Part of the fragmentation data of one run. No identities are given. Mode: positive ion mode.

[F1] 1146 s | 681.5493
623.5449/1.000
292.1631/0.243
663.5364/0.149
310.2831/0.119
622.8676/0.112
672.6141/0.102
280.2868/0.067
605.5140/0.056
664.4742/0.052
344.2496/0.046
256.2263/0.046
596.4396/0.045
551.3859/0.041
621.4684/0.040
172.0562/0.039
294.3426/0.039
463.4431/0.038
293.2380/0.035
228.2373/0.034
308.1874/0.029
296.2315/0.029
481.3459/0.028
580.1784/0.026
354.3749/0.025
245.1408/0.024
496.4000/0.022
341.4195/0.021
285.2266/0.021

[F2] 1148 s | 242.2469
224.0566/1.000
200.1227/0.202
169.0602/0.196
225.1579/0.177
223.0672/0.163
195.9418/0.157
226.0278/0.121
115.9570/0.097
135.0933/0.096
214.0981/0.074
172.1205/0.065
182.1183/0.051

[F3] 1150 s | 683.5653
625.4307/1.000
294.1984/0.680
280.1718/0.395
198.0768/0.260
354.2938/0.245
296.2356/0.216
607.4919/0.210
256.1439/0.188
172.0940/0.188
210.0184/0.145
386.2551/0.144
286.2271/0.112
276.1308/0.108
228.1733/0.105
292.1338/0.102
277.3011/0.099
369.2959/0.088
269.1129/0.084
212.1686/0.069
193.1517/0.065
259.1218/0.063
293.2823/0.062
263.2173/0.062
316.2800/0.061
211.0818/0.061
242.2588/0.054
230.1895/0.045
418.4422/0.040

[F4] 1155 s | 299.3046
281.2739/1.000
282.2857/0.882
227.2260/0.502
253.2202/0.284
199.1276/0.265
264.2237/0.168
263.3062/0.140
239.2758/0.129
169.1816/0.074
243.1502/0.074
175.0807/0.073
200.1378/0.073
196.0495/0.070
271.1146/0.065
226.1841/0.061
257.1379/0.056
257.8612/0.055
139.1577/0.053
211.2112/0.050
282.9877/0.049
246.1508/0.049
198.2337/0.049
207.1775/0.044
267.2818/0.044
254.1971/0.043
217.1524/0.043
149.1032/0.042
180.8050/0.041

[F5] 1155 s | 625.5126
184.0729/1.000
185.0767/0.180
607.5054/0.090
467.3821/0.056
104.1068/0.056
484.3763/0.048
507.4116/0.048
571.4904/0.035
186.0780/0.035
589.4996/0.033
106.8463/0.029
528.7118/0.028
434.2932/0.026
92.0810/0.026
314.8552/0.024
222.0789/0.024
617.6475/0.024
137.1636/0.024
354.0749/0.024

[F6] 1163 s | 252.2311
235.1990/1.000
234.2110/0.584
112.0637/0.379
153.0699/0.362
208.0450/0.229
67.0155/0.202
147.0147/0.199
98.0554/0.195
249.2535/0.192
163.0981/0.183
193.0686/0.179
214.1600/0.157
137.0223/0.156
216.1375/0.144
206.9701/0.142
173.9698/0.138
175.9308/0.128
224.1356/0.123
129.0137/0.123
161.1195/0.121
175.0990/0.113
133.1257/0.110
97.0816/0.107
210.0454/0.098
208.8853/0.081
191.9772/0.045

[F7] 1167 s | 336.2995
319.3548/1.000
318.3022/0.300
301.2454/0.259
280.2663/0.145
295.2497/0.126
240.1953/0.095
212.2101/0.090
293.1262/0.086
294.2516/0.082
215.0776/0.069
207.1873/0.069
235.2130/0.065
224.0970/0.059
170.1484/0.053
195.0197/0.052
292.1198/0.052
142.1125/0.047
239.2293/0.044
234.2767/0.041
139.0055/0.040
251.8624/0.039
165.1273/0.036
226.0590/0.034
156.0966/0.032
198.1602/0.031
184.2016/0.031
222.2114/0.029
306.3363/0.026

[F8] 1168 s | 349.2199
332.1580/1.000
266.1124/0.399
208.0255/0.305
331.1920/0.187
170.0752/0.112
265.1831/0.069
205.9922/0.052
207.0793/0.047
144.1384/0.032
264.1572/0.028

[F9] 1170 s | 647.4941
280.1511/1.000
184.0728/0.667
206.1145/0.575
647.4952/0.566
250.1408/0.421
220.1302/0.359
350.2292/0.251
318.2395/0.180
194.1146/0.120
185.0767/0.106
320.2555/0.096
467.2411/0.062
233.1379/0.046
352.2434/0.044
334.2359/0.036
286.9908/0.026
333.2257/0.023
165.1122/0.023
128.9532/0.021

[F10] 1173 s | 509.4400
230.1051/1.000
433.3952/0.123
491.3577/0.072
451.4583/0.069
422.2640/0.059
338.2612/0.058
464.3730/0.024

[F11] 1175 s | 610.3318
355.0690/1.000
425.3251/0.912
285.0087/0.308
221.0835/0.276
184.0730/0.213
149.0445/0.181
299.0610/0.169
281.0508/0.145
239.0941/0.126
400.9843/0.113
525.2747/0.103
415.0346/0.096
159.0649/0.072
341.3047/0.062
418.9934/0.057
344.9776/0.049
464.2185/0.043
167.0549/0.039
267.2689/0.039
154.0498/0.038
95.0853/0.037
354.2993/0.036
172.0954/0.028
266.9979/0.027
109.1004/0.027
97.1011/0.023
274.9128/0.021
155.0092/0.021

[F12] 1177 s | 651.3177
595.2485/1.000
341.3065/0.295
219.1492/0.280
201.1939/0.086
633.5121/0.078
327.1913/0.062
239.2415/0.059
147.0226/0.054
566.7970/0.052
593.3640/0.051
367.2595/0.045
309.2930/0.044
157.0398/0.044
591.7299/0.043
400.8855/0.040
453.6727/0.039
629.2025/0.037
466.5133/0.036
343.2578/0.034
269.1353/0.034
203.1862/0.032
167.0509/0.029
448.4512/0.027
525.0657/0.027
580.2911/0.024
141.0172/0.024
396.0745/0.023
159.1076/0.023

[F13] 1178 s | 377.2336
359.2376/1.000
233.0606/0.037
360.2782/0.026

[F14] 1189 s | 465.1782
258.9472/1.000
409.1314/0.409
212.9893/0.285
447.4377/0.059
446.4142/0.042
420.4034/0.030
113.0827/0.020

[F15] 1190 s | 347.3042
330.2617/1.000
264.1102/0.375
206.1301/0.176
329.3615/0.119
170.1404/0.106
144.0668/0.068
204.0913/0.063
331.7321/0.049
328.2054/0.040

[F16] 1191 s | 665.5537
605.1759/1.000
415.3216/0.651
496.6959/0.312
648.0549/0.296
567.5406/0.251
622.2182/0.125
310.0159/0.123
578.2839/0.123
469.3514/0.108
438.1898/0.108
611.4642/0.100
605.8372/0.095
328.1376/0.087
552.1793/0.086
648.9603/0.081
621.2783/0.079
579.5557/0.074
413.0629/0.074
363.0610/0.073
282.1612/0.069
311.2330/0.067
541.2494/0.066
351.0937/0.062
580.4644/0.056
466.3752/0.056
609.6055/0.054
325.1061/0.053
465.4172/0.050

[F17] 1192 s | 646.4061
184.0456/1.000
587.1572/0.171
628.6769/0.165
627.7302/0.156
571.3475/0.112
636.0626/0.107
397.1400/0.104
466.2938/0.093
394.2916/0.085
596.7216/0.082
462.2548/0.081
473.5254/0.074
584.3901/0.069
388.1818/0.064
351.3935/0.048
591.1981/0.048
614.4977/0.047
633.1730/0.046
534.1906/0.032
618.6332/0.030
246.1479/0.026
620.5955/0.025
282.1009/0.021
421.2791/0.020

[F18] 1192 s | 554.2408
223.0512/1.000
453.1212/0.755
397.0591/0.554
510.2663/0.422
509.1843/0.380
241.0617/0.379
511.2693/0.290
159.0801/0.266
321.0282/0.250
255.2307/0.174
120.9658/0.146
195.0021/0.120
492.2558/0.099
184.0724/0.092
390.3069/0.084
134.0599/0.063
493.2613/0.058
391.3132/0.050
147.1169/0.049
170.1534/0.048
176.9914/0.045
175.0150/0.044
131.0851/0.044
509.2633/0.043
145.9978/0.038
412.2877/0.038
474.3606/0.028
171.1381/0.026

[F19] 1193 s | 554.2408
509.1584/1.000
492.2556/0.187
510.2862/0.169
511.2182/0.135
493.2840/0.129
535.3677/0.121
536.3988/0.089
491.2914/0.034

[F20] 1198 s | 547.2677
529.5148/1.000
220.8424/0.724
491.3853/0.645
530.3843/0.548
528.6167/0.503
502.5064/0.429
165.0728/0.353
340.3469/0.297
281.9798/0.266
427.4068/0.250
531.2797/0.204
376.2591/0.202
449.2790/0.202
317.2120/0.169
235.0233/0.169
489.1806/0.169
341.3542/0.162
367.2116/0.156
221.9103/0.154
517.1231/0.149
487.4254/0.148
183.0953/0.139
490.3609/0.139
248.2956/0.132
361.2977/0.129
443.5158/0.125
485.4513/0.117
455.3800/0.111

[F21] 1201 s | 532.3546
431.2332/1.000
375.1705/0.650
487.2957/0.589
532.3530/0.208
391.3105/0.129
119.0852/0.042
473.2631/0.026
389.3022/0.024
104.1068/0.022
120.0886/0.022

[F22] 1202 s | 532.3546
487.4103/1.000
514.2929/0.343
431.2305/0.332
476.0939/0.130
470.9304/0.106
412.0511/0.093
472.2635/0.092
411.2315/0.076
436.4844/0.061
497.5073/0.059
446.3549/0.056
228.0062/0.050
220.9709/0.050
197.9036/0.045
290.1261/0.042
406.1696/0.039
361.9219/0.038
375.1594/0.035
365.9757/0.033
516.4625/0.029
473.4305/0.028
320.2816/0.027
442.3233/0.025
305.3725/0.025
331.2921/0.025
244.1794/0.024
355.2885/0.021

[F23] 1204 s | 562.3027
433.1674/1.000
506.2790/0.626
504.4429/0.285
544.3135/0.222
499.4086/0.152
502.5823/0.095
517.2614/0.084
503.5493/0.057
334.2068/0.056
501.3392/0.050
432.0687/0.048
489.3116/0.043
464.4407/0.041
477.3302/0.039
365.3209/0.036
341.3028/0.031
366.2932/0.031
535.2388/0.028
364.4516/0.028
340.3308/0.027
529.3752/0.026
545.1843/0.025
486.3215/0.025
509.3680/0.024
367.3686/0.023
390.2729/0.021

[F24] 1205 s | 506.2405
483.6746/1.000
487.8856/0.738
421.3410/0.618
344.2794/0.350
265.1996/0.346
444.4289/0.323
445.1548/0.262
222.1798/0.224
167.9015/0.201
425.6560/0.135
255.9337/0.128
443.2763/0.119
350.2550/0.096

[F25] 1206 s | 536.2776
435.1581/1.000
434.1559/0.425
379.0954/0.253
299.0606/0.199
281.0501/0.193
378.0934/0.183
184.0726/0.161
415.0347/0.122
149.0443/0.106
433.1507/0.060
377.0893/0.057
359.0272/0.035
491.2203/0.028
344.9752/0.027
221.0829/0.026
223.0627/0.025
503.1045/0.023
341.0169/0.021

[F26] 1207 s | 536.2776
435.1048/1.000
434.1462/0.458
518.9737/0.276
491.2069/0.108
433.1501/0.064
480.2624/0.063
503.0948/0.060
281.1017/0.049
183.9922/0.028
479.2130/0.021

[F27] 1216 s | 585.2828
567.3909/1.000
568.3297/0.907
585.2763/0.801
566.4194/0.249
522.3301/0.224
576.8096/0.217
521.4671/0.160
541.2537/0.153
527.5160/0.129
525.0808/0.124
503.3806/0.113
550.6518/0.100
539.4283/0.093
339.2869/0.092
468.4190/0.088
540.1642/0.083
557.4117/0.081
549.4147/0.073
193.1914/0.063
553.1760/0.063
368.2375/0.061
483.3593/0.059
526.8713/0.056
425.3700/0.056
569.2936/0.055
558.4389/0.055
421.4295/0.054
492.7921/0.049

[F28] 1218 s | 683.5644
195.0354/1.000
172.1327/0.163
116.9677/0.150
277.2153/0.108
170.1172/0.107
193.1215/0.098
294.2421/0.097
155.1063/0.055
142.1585/0.040
634.5515/0.033
280.2619/0.033
125.0959/0.032
404.4342/0.029
102.9125/0.029
222.8710/0.028
312.9785/0.028
189.1347/0.027
443.1658/0.026
385.0725/0.022
385.0523/0.022
96.9087/0.021

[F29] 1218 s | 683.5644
625.4886/1.000
294.1630/0.693
194.9684/0.569
172.0822/0.275
316.1740/0.247
210.1263/0.217
276.1707/0.210
607.5568/0.170
170.1366/0.156
296.2519/0.139
280.2794/0.122
665.4757/0.104
193.1339/0.103
369.3813/0.090
596.3901/0.088
386.3018/0.085
354.2766/0.079
277.2770/0.070
627.3268/0.068
292.2141/0.067
259.2683/0.060
346.2883/0.058
228.1223/0.044
261.2894/0.041
542.3151/0.039
624.2053/0.038
595.3060/0.037
155.1275/0.035

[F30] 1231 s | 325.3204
253.1107/1.000
307.2089/0.840
235.1435/0.211
297.1922/0.140
271.2461/0.132
269.2526/0.124
217.1411/0.111
289.2416/0.109
308.3652/0.081
283.2247/0.077
267.1443/0.070
211.0584/0.068
237.1957/0.056
169.1300/0.049
279.1277/0.047
275.3136/0.043
290.2291/0.038
207.1838/0.037
114.0835/0.034
195.1139/0.034
193.2357/0.032
178.9643/0.028
191.9925/0.027
293.1964/0.026
229.2001/0.025
180.8957/0.025
251.2744/0.020

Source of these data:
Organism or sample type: Mus musculus
Instrument: LTQ Orbitrap Velos
Method: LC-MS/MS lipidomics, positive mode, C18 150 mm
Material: brain cortex
Treatment: wild-type West Nile virus
Extract: MPLEx chloroform/methanol, lipid phase
Strain: C57BL/6J
Time: 1 days
Project: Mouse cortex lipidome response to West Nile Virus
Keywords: omics, lipidomics, WNV
